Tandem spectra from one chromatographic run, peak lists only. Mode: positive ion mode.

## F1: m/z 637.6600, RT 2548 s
326.388 100
581.326 47
312.379 19
582.341 8
619.515 6
620.507 3
629.349 3
513.609 2
577.598 2

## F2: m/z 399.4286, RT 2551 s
299.160 100
381.404 23
255.140 19
199.045 14
382.366 9
321.157 5
231.180 5
129.078 4
300.214 4
273.212 4
364.372 4
328.280 4
353.402 3
137.102 3
295.210 3
339.310 2
363.356 2

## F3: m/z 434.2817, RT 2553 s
311.172 100
105.038 17
235.153 16
233.111 9
339.232 6
416.408 5
417.289 4
323.041 4
312.119 3

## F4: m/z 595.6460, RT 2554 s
578.297 100
539.357 88
577.462 83
579.155 22
540.336 21
535.217 20
537.480 18
551.472 14
560.393 11
184.207 11
501.466 10
488.194 10
449.392 9
465.314 9
481.250 8
559.495 8
586.409 8
533.333 8
239.208 8
536.366 8
312.317 8
475.532 7
463.427 7
521.470 7
471.056 7
469.418 6
491.599 6
508.376 6
562.667 6
483.390 5
372.276 5
468.412 5
511.483 5
443.367 5
550.568 5
263.115 5

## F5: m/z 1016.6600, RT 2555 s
854.760 100
530.617 97
529.617 85
528.644 58
998.578 42
808.894 27
691.857 27
999.544 25
956.547 22
855.990 22
931.689 21
512.670 20
474.485 20
997.274 18
929.792 18
692.814 18
932.852 18
648.557 17
853.720 15
882.715 15
811.642 14
844.217 13
511.775 13
269.115 12
283.754 12
638.568 12
816.922 12
852.804 11
690.520 11
857.600 10
939.210 10
790.791 10
493.678 10
902.905 10
730.538 9
217.093 9

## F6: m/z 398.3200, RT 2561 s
380.382 100
107.048 78
137.016 77
309.343 34
135.008 33
368.456 31
381.342 28
338.352 20
136.020 19
310.259 18
93.119 10
170.119 8
356.387 8
286.218 8
340.291 7
119.037 7
370.449 7
353.315 6
337.378 6
379.405 6
85.089 6
362.416 5
153.078 4
341.256 4
355.382 4
323.400 4
369.426 4
316.206 3
366.418 3
274.334 3
335.283 3
258.150 3
124.089 3
382.388 3
299.352 3
364.349 3

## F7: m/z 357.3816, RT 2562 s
339.304 100
312.329 57
269.127 22
245.153 20
340.202 19
338.376 14
115.033 8
301.275 8
321.255 7
311.225 7
225.150 6
227.149 6
296.865 6
299.326 5
133.082 5
267.103 4
253.253 4
265.142 4
209.067 4
213.163 4
273.219 3
283.250 3
284.264 3
113.137 3
241.172 3
123.081 3
247.206 3
199.083 2
239.157 2
315.184 2
211.207 2
275.346 2
330.404 2
207.179 2
329.358 2
185.165 2

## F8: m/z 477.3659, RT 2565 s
459.442 100
460.287 64
421.379 16
441.417 14
458.762 14
403.320 12
419.229 11
445.346 11
433.290 9
417.437 9
442.472 8
468.923 8
431.464 8
447.427 7
418.490 6
255.124 6
401.389 6
393.359 5
388.389 5
303.343 5
257.122 5
435.303 5
357.241 5
309.328 5
420.465 4
279.208 4
434.365 4
282.331 4
239.236 4
221.138 4
151.113 4
405.476 4
416.337 4
238.120 4
461.193 4
283.313 3

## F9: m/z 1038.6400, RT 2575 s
875.728 100
876.741 99
877.737 29
874.748 18

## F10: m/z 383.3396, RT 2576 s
281.290 100
365.362 52
299.254 36
323.311 21
364.684 16
341.397 14
270.269 14
263.227 10
355.413 10
366.409 8
347.215 7
282.217 6
325.308 5
327.258 5
337.381 5
257.184 4
155.127 4
170.118 4
179.143 4
300.121 4

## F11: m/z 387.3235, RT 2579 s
201.116 100
369.347 15
219.119 11
173.170 9
331.181 6
243.152 2
370.456 2

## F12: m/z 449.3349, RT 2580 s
431.396 100
433.166 22
432.352 14
413.500 12
403.335 12
165.139 11
389.392 10
441.013 9
391.433 8
291.208 6
349.147 6
393.281 5
405.331 4
183.160 4
237.243 4
293.209 4
207.146 4
361.351 4
323.248 4
289.251 4
390.264 3
371.327 3
163.139 3
331.220 3
109.095 3
417.412 3
139.150 3
313.235 3
375.379 3
263.313 3
167.161 3
414.407 3
123.119 2
307.334 2
277.272 2
243.287 2

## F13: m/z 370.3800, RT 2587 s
352.355 100
201.961 6
102.091 6
328.079 3
342.371 2
277.023 2
97.101 2

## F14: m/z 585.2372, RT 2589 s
569.257 100
568.433 41
212.225 13
340.045 9
567.477 9
211.171 8
341.073 7
525.365 3

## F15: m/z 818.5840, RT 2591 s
800.659 100
633.647 36
784.674 27
183.988 16
481.286 6
482.334 5
283.037 4
801.649 4
632.999 3
733.604 2
536.559 2

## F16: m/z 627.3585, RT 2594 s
505.326 100
429.253 42
221.084 20
325.237 16
309.187 8
193.062 8
609.506 7
549.502 6
167.105 6
297.236 6
351.392 5
504.000 4
323.216 4
311.294 3
427.395 3
207.133 3
610.350 2

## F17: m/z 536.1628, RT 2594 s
299.060 100
281.049 61
149.044 52
415.034 48
344.974 21
359.026 16
167.054 14
223.062 11
221.083 10
341.015 9
239.093 6
326.963 5
95.085 5
109.101 5
123.116 3
147.065 3
225.041 3
503.104 3
97.101 3
355.067 3
135.116 2
121.100 2
117.069 2

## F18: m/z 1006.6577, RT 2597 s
765.365 100
821.349 95
709.417 38
803.589 14
747.527 11
731.627 10
877.380 8
599.383 7
653.390 6
859.651 4
691.443 4
822.093 4
652.465 4
527.343 3
675.438 3
802.917 3
787.465 3
655.484 2
543.316 2
710.382 2
600.131 2

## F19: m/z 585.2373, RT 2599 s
568.183 100
211.226 16
340.067 14
566.665 5

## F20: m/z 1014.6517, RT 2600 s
528.576 100
852.753 43
690.759 25
510.548 10
852.062 10
996.776 9
529.569 3
913.724 3
855.354 3
689.389 3
927.825 2
683.281 2

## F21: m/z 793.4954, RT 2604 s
457.242 100
483.361 17
775.619 12
431.257 9
359.281 5
459.302 4
455.354 4
337.278 4

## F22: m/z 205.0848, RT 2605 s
149.047 100
187.149 25
163.199 14
121.144 14
177.182 10
109.140 8
147.154 6
116.918 6
145.053 4
188.169 3
96.971 2

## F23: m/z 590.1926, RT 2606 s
590.191 100
394.188 42
311.257 22
133.085 18
291.231 13
395.191 9
165.090 7
247.203 7
142.983 6
490.663 6
109.101 6
106.889 5
167.045 5
562.765 5
208.253 5
528.174 5
400.343 5
138.109 5
125.951 5
120.117 4

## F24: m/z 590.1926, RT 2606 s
573.477 100
280.164 50
572.563 40
571.575 10
394.280 9
278.284 8
395.362 7
532.590 7
554.556 4
447.405 3
383.413 3
448.463 3
530.355 3
285.906 3
502.555 3
369.400 2
368.389 2
262.255 2
529.429 2
553.606 2
337.277 2
221.248 2
574.503 2

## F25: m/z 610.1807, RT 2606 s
355.068 100
285.008 26
221.083 25
299.060 20
239.093 16
149.044 16
281.049 12
400.982 12
415.034 9
418.993 7
344.974 5
167.055 4
266.997 4
489.054 2

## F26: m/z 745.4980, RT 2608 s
184.072 100
463.215 13
117.069 13
185.076 10
120.965 10
286.244 6
285.241 5
340.286 4
406.206 4
460.249 4
339.287 4
604.538 3
284.330 3
106.891 2

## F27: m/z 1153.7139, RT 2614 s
1135.786 100
816.711 56
791.585 54
1034.597 46
1124.852 44
873.645 44
1090.901 41
1010.933 41
789.717 37
1093.661 32
463.364 31
547.255 28
796.616 26
564.286 26
1048.866 26
905.777 25
892.156 24
797.318 23
897.664 23
983.631 22
1137.048 21
707.293 20
429.290 19
679.585 17
845.542 17
953.662 16
628.524 16
827.550 16
745.775 15
523.269 13
693.681 12
1007.966 12
1002.972 12
690.956 11
388.297 11
826.855 10

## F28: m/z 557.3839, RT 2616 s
539.569 100
540.484 56
501.487 22
538.606 20
549.220 18
371.375 11
481.496 10
497.512 10
483.580 9
294.979 8
325.245 8
372.391 8
469.499 6
421.448 6
472.427 6
499.529 6
522.543 5
357.805 5
431.388 5
426.502 5
251.260 5
385.353 5
440.820 5
504.202 5
459.458 5
425.459 5
430.289 4
439.470 4
369.249 4
477.433 4
514.850 4
529.609 4
323.184 4
456.401 4
140.157 4
311.276 3

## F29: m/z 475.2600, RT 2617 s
419.261 100
207.147 85
299.173 51
313.130 41
355.237 26
457.426 18
129.055 16
341.131 11
417.283 8
315.171 7
105.053 6
397.325 5
221.111 5
205.069 4
458.312 4
193.114 4
418.434 4
223.237 4
263.227 3
369.224 3
309.279 3
167.165 3
420.134 2
313.841 2
415.003 2
363.408 2

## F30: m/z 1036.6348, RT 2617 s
1036.633 100
874.579 41
875.580 4
527.155 2
712.532 2
509.148 1
365.102 1
347.093 1

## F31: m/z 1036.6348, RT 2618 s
874.702 100
875.806 61
1020.054 8
1018.870 6
951.515 5
527.318 4

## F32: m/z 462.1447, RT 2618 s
109.100 100
359.027 90
105.033 77
91.054 61
97.101 58
95.085 58
416.322 57
435.346 54
434.333 53
129.015 47
405.354 46
123.079 45
177.835 40
187.904 36

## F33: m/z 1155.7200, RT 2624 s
789.607 100
883.582 71
871.619 68
1053.589 59
974.594 57
843.667 54
1138.015 52
1136.931 50
1069.082 46
741.668 45
806.653 43
1001.850 32
833.662 32
828.082 32
994.759 29
650.598 26
1138.745 24
1081.805 23
1033.813 22
766.839 22
873.821 22
805.724 21
1040.742 20
816.481 20
820.830 18
1061.569 18
1070.938 17
967.502 17
776.902 15
352.921 15
397.273 12
463.277 12
743.698 9

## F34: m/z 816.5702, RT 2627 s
631.637 100
462.218 12
798.738 9
461.233 9
799.680 4
184.063 3
337.306 3
488.210 2
487.464 2
480.255 2

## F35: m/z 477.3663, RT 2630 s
459.505 100
460.417 47
421.315 41
209.258 10
419.316 9
208.157 9
357.411 8
441.531 8
207.132 7
300.293 7
315.295 6
442.424 6
417.436 6
301.193 5
432.397 5
407.459 5
371.193 5
420.428 5
445.482 5
468.396 5
221.206 5
431.272 5
317.351 5
370.403 4
373.334 4
365.283 4
298.298 4
435.352 4
392.456 4
389.416 4
285.338 4
255.207 4
358.361 4
283.200 4
416.419 3
447.547 3

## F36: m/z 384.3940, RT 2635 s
323.386 100
366.365 35
367.367 21
338.407 6
356.438 4
324.388 3
342.404 3
354.794 3

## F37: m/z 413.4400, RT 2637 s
301.139 100
189.015 36
171.004 18
302.143 11
257.200 7
111.043 7
95.085 7
298.306 6
352.395 6
101.060 5
311.346 4
292.754 4
251.123 4
294.122 4
324.368 4
179.144 4
266.201 3
226.139 3
102.976 3

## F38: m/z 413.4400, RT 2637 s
395.271 100
301.154 48
396.291 23
353.437 20
257.240 19
255.137 16
269.255 15
357.389 11
366.439 10
355.297 9
302.248 9
273.163 9
245.154 9
339.308 9
313.193 8
377.415 8
335.236 7
299.359 7
386.401 6
309.283 6
281.137 5
287.292 5
369.400 5
397.194 5
325.391 5
385.348 5
283.287 4
217.192 4
354.377 4
351.305 3
201.224 3
311.364 3
356.379 3
272.114 3
246.134 3
295.073 3

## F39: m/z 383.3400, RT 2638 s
355.410 100
365.350 94
281.220 35
323.402 20
299.304 19
270.339 16
366.394 13
347.392 10
155.093 8
295.222 7
309.254 6
267.243 6
337.318 6
322.667 5
285.245 5
327.269 5
253.143 5
339.354 4
239.179 4
263.290 4
325.235 4
247.209 4
125.144 3
341.294 3
181.168 3
338.199 3
225.132 3
257.166 3

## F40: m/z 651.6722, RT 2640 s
184.072 100
326.339 27
185.075 21
539.250 21
595.318 19
117.069 6
276.198 4
292.905 4
483.255 4
464.365 4
483.198 3
311.072 3

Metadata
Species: Homo sapiens
Mass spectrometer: LTQ Orbitrap Velos
Extract: MPLEx chloroform/methanol, lipid phase
Method: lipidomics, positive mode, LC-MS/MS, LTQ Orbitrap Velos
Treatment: icMERS-CoV infection
Material: primary human airway epithelial cells
Time: 48 h
Study: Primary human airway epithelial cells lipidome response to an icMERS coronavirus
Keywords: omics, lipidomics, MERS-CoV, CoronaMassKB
